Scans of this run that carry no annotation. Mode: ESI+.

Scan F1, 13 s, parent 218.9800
mass=84.081;height=1.0 | mass=84.960;height=3.1 | mass=116.988;height=1.1 | mass=134.999;height=3.3 | mass=144.983;height=0.6 | mass=153.009;height=1.0 | mass=162.994;height=3.7 | mass=172.978;height=3.5 | mass=182.962;height=1.2 | mass=190.988;height=20.9 | mass=191.989;height=2.6 | mass=200.973;height=18.0 | mass=201.974;height=2.6 | mass=218.983;height=100.0

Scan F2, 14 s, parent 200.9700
mass=84.960;height=14.4 | mass=116.988;height=4.8 | mass=134.999;height=21.6 | mass=135.999;height=2.4 | mass=141.102;height=6.3 | mass=144.983;height=4.0 | mass=153.009;height=7.7 | mass=162.994;height=27.2 | mass=163.994;height=2.7 | mass=172.978;height=13.9 | mass=190.988;height=100.0 | mass=191.989;height=11.6 | mass=200.973;height=25.7

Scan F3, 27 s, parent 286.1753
mass=53.910;height=4.1 | mass=70.065;height=100.0 | mass=72.081;height=9.3 | mass=81.034;height=5.9 | mass=84.044;height=8.1 | mass=84.081;height=46.0 | mass=98.060;height=9.7 | mass=100.076;height=9.2 | mass=109.029;height=5.2 | mass=116.071;height=76.9 | mass=128.070;height=7.1 | mass=129.102;height=39.0 | mass=130.086;height=7.9 | mass=142.049;height=7.4 | mass=142.085;height=22.9 | mass=153.102;height=5.3 | mass=154.086;height=8.0 | mass=171.113;height=35.3 | mass=172.099;height=5.7 | mass=173.092;height=27.0 | mass=176.070;height=6.1 | mass=185.092;height=5.3 | mass=187.108;height=21.0 | mass=241.084;height=5.8 | mass=269.149;height=12.1 | mass=286.178;height=56.8

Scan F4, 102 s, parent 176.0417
mass=56.965;height=31.9 | mass=60.942;height=11.6 | mass=125.002;height=13.0 | mass=142.019;height=100.0 | mass=146.060;height=68.3

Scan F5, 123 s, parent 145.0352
mass=84.960;height=18.3 | mass=97.008;height=9.6 | mass=121.966;height=4.5 | mass=122.019;height=100.0

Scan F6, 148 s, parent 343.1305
mass=57.953;height=4.5 | mass=70.023;height=4.1 | mass=84.081;height=9.3 | mass=113.071;height=12.2 | mass=150.922;height=4.7 | mass=269.057;height=7.3 | mass=275.951;height=5.1 | mass=343.130;height=100.0

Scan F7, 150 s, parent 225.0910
mass=51.041;height=5.4 | mass=67.913;height=6.4 | mass=84.081;height=9.6 | mass=97.065;height=12.0 | mass=131.049;height=14.6 | mass=197.095;height=10.0 | mass=207.151;height=9.0 | mass=208.920;height=6.7 | mass=225.091;height=100.0

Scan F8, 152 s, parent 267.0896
mass=56.965;height=23.3 | mass=56.968;height=14.2 | mass=61.020;height=13.1 | mass=84.081;height=23.2 | mass=109.035;height=19.9 | mass=134.916;height=16.6 | mass=135.092;height=29.3 | mass=234.775;height=20.2 | mass=267.090;height=100.0

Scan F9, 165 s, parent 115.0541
mass=56.963;height=3.6 | mass=56.965;height=18.4 | mass=57.935;height=3.0 | mass=69.070;height=3.9 | mass=70.065;height=91.1 | mass=71.029;height=4.5 | mass=72.937;height=62.3 | mass=73.938;height=28.2 | mass=74.938;height=37.1 | mass=88.076;height=3.5 | mass=90.948;height=28.8 | mass=91.948;height=13.1 | mass=92.948;height=15.2 | mass=97.992;height=3.9 | mass=108.960;height=2.8 | mass=109.918;height=2.7 | mass=115.054;height=100.0

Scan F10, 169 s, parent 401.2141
mass=80.881;height=6.0 | mass=84.081;height=13.4 | mass=113.869;height=6.6 | mass=338.848;height=7.6 | mass=401.216;height=100.0

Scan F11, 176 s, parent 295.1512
mass=84.081;height=6.2 | mass=173.166;height=5.8 | mass=232.167;height=6.2 | mass=295.149;height=100.0

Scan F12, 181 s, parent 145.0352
mass=78.997;height=2.6 | mass=84.960;height=12.0 | mass=97.008;height=8.1 | mass=104.009;height=2.9 | mass=117.070;height=2.8 | mass=118.065;height=5.3 | mass=121.966;height=7.3 | mass=122.019;height=100.0

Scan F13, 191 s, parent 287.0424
mass=53.049;height=3.6 | mass=69.891;height=4.3 | mass=84.081;height=7.9 | mass=112.959;height=4.0 | mass=123.062;height=4.7 | mass=130.086;height=8.9 | mass=181.941;height=4.0 | mass=201.119;height=4.4 | mass=222.185;height=8.4 | mass=240.196;height=100.0 | mass=241.199;height=26.2 | mass=245.047;height=11.1 | mass=287.042;height=29.7

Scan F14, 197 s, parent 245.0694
mass=63.921;height=5.0 | mass=139.142;height=5.8 | mass=189.041;height=7.6 | mass=201.767;height=7.4 | mass=223.760;height=6.0 | mass=227.059;height=52.2 | mass=245.069;height=100.0

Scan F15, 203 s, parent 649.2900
mass=66.935;height=3.8 | mass=78.088;height=3.5 | mass=88.019;height=3.6 | mass=140.070;height=21.6 | mass=174.055;height=8.9 | mass=204.065;height=18.9 | mass=206.081;height=7.9 | mass=227.119;height=4.4 | mass=287.139;height=23.2 | mass=305.149;height=100.0 | mass=306.151;height=5.1 | mass=306.677;height=4.7 | mass=313.117;height=9.1 | mass=417.167;height=5.2 | mass=418.176;height=6.6 | mass=476.182;height=19.3 | mass=477.189;height=9.3 | mass=617.257;height=14.4

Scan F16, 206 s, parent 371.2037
mass=59.087;height=8.5 | mass=76.027;height=9.3 | mass=234.271;height=12.7 | mass=307.839;height=13.5 | mass=322.712;height=13.2 | mass=371.203;height=100.0

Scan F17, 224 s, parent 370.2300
mass=105.007;height=2.0 | mass=306.725;height=2.6 | mass=351.213;height=9.9 | mass=370.228;height=100.0

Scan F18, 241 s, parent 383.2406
mass=193.211;height=100.0

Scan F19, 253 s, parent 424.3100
mass=95.086;height=3.2 | mass=119.085;height=3.1 | mass=143.084;height=2.2 | mass=145.101;height=3.4 | mass=159.117;height=3.8 | mass=161.131;height=2.4 | mass=167.051;height=2.0 | mass=173.132;height=3.7 | mass=185.132;height=2.4 | mass=186.069;height=2.8 | mass=229.158;height=3.7 | mass=243.173;height=2.2 | mass=335.237;height=9.0 | mass=345.041;height=2.7 | mass=353.247;height=39.7 | mass=371.258;height=100.0 | mass=372.262;height=8.2 | mass=424.309;height=9.1

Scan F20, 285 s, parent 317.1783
mass=53.354;height=3.8 | mass=56.965;height=31.0 | mass=61.871;height=3.9 | mass=72.716;height=3.4 | mass=317.179;height=100.0

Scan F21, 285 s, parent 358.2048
mass=56.965;height=3.7 | mass=71.952;height=2.8 | mass=116.966;height=2.2 | mass=311.275;height=3.1 | mass=311.712;height=2.0 | mass=317.178;height=59.4 | mass=318.185;height=2.5 | mass=335.189;height=100.0 | mass=336.192;height=9.3 | mass=353.199;height=12.6 | mass=354.204;height=2.4

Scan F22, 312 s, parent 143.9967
mass=62.929;height=10.3 | mass=78.997;height=3.1 | mass=84.960;height=61.9 | mass=97.008;height=15.2 | mass=102.970;height=8.5 | mass=103.956;height=7.0 | mass=104.008;height=2.5 | mass=116.002;height=2.2 | mass=120.024;height=17.8 | mass=120.965;height=2.7 | mass=121.966;height=65.7 | mass=122.019;height=100.0 | mass=128.062;height=3.2

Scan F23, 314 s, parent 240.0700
mass=58.066;height=4.0 | mass=69.070;height=4.9 | mass=88.877;height=4.4 | mass=98.988;height=4.4 | mass=105.033;height=100.0 | mass=162.019;height=80.5 | mass=166.079;height=5.3 | mass=208.035;height=5.3 | mass=233.918;height=4.5

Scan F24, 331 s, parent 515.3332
mass=55.077;height=4.3 | mass=195.100;height=10.0 | mass=285.733;height=5.2 | mass=426.476;height=6.4 | mass=515.330;height=100.0

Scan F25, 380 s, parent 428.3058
mass=84.950;height=7.1 | mass=115.037;height=100.0 | mass=282.350;height=10.2 | mass=428.305;height=84.3

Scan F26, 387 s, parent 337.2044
mass=75.079;height=1.6 | mass=81.070;height=2.3 | mass=121.100;height=2.1 | mass=319.194;height=20.2 | mass=337.205;height=100.0

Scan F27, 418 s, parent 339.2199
mass=53.980;height=1.9 | mass=56.965;height=2.7 | mass=84.890;height=1.9 | mass=321.209;height=58.4 | mass=322.213;height=8.7 | mass=339.220;height=100.0

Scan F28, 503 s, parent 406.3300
mass=120.158;height=4.0 | mass=160.902;height=4.3 | mass=187.148;height=6.1 | mass=201.164;height=13.6 | mass=360.324;height=100.0 | mass=361.327;height=8.2 | mass=406.328;height=85.3

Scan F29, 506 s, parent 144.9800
mass=62.929;height=20.4 | mass=103.955;height=10.0 | mass=121.966;height=100.0 | mass=144.982;height=3.4

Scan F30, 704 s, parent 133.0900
mass=55.964;height=7.0 | mass=64.928;height=36.3 | mass=89.002;height=13.2 | mass=89.060;height=100.0 | mass=123.106;height=9.2 | mass=123.965;height=40.3

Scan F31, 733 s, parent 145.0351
mass=62.929;height=5.8 | mass=78.997;height=2.1 | mass=84.960;height=12.3 | mass=97.008;height=7.2 | mass=103.955;height=2.5 | mass=104.009;height=2.9 | mass=121.966;height=29.2 | mass=122.019;height=100.0

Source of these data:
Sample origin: Mus musculus
MS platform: Q Exactive
Method: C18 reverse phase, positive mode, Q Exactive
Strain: C57BL/6N
Extract: methanol-water (1:1)
Sleep: ad libitum
Time: post stress
Material: stool
Latitude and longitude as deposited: 42.06 N, 87.67 W
Treatment: MV
Study: ONR Primary - Stool
Tags: sleep, GNPS, ONR, Stool, Metabolomics
Repository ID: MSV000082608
